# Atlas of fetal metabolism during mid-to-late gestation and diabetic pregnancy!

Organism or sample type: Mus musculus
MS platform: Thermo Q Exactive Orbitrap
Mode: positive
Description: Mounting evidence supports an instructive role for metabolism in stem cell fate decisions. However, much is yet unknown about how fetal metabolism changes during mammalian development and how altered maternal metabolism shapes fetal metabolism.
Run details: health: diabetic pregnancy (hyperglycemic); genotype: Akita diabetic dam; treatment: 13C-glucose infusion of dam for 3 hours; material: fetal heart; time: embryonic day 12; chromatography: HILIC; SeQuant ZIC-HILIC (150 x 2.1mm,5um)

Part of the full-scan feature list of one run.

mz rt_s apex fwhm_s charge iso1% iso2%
382.8357 633 9.0e3 13 - - -
300.9734 633 6.0e3 17 - - -
218.1017 633 4.9e3 17 - - -
104.1355 637 1.2e5 24 1 6 -
104.1220 637 6.1e4 17 - - -
105.1043 637 6.0e4 17 - - -
212.1776 637 5.6e4 21 - - -
164.9202 637 4.3e4 24 - - -
117.1023 637 4.2e4 31 - - -
224.9783 637 1.4e4 20 - - -
198.9430 637 1.3e4 31 - - -
240.9148 637 1.1e4 24 - - -
223.9445 637 7.9e3 17 - - -
212.1261 640 6.0e4 21 - - -
160.1078 640 3.3e4 38 - - -
265.1112 640 2.2e4 34 - - -
262.8964 640 2.0e4 21 - - -
240.9565 640 1.1e4 20 - - -
204.9126 640 8.5e3 14 - - -
239.9219 640 8.3e3 14 - - -
452.0019 640 7.8e3 14 - - -
547.9699 640 6.7e3 21 - - -
502.0011 644 3.9e4 28 - - -
444.0303 644 2.1e4 28 - - -
466.0122 644 7.4e3 18 - - -
306.1806 644 6.6e3 14 - - -
297.1590 644 5.9e3 80 - - -
606.0831 647 3.0e4 17 1 43 -
506.9574 647 1.2e4 28 - - -
608.0895 647 1.1e4 17 - - -
612.1031 647 1.1e4 17 - - -
215.0157 647 9.4e3 25 - - -
157.0735 647 5.1e3 14 - - -
368.0402 651 1.2e4 17 - - -
274.1756 651 1.1e4 38 - - -
484.9743 651 1.1e4 28 - - -
264.0709 651 1.1e4 14 - - -
609.0925 651 1.0e4 14 - - -
277.0941 651 8.5e3 25 - - -
300.9827 651 5.6e3 25 - - -
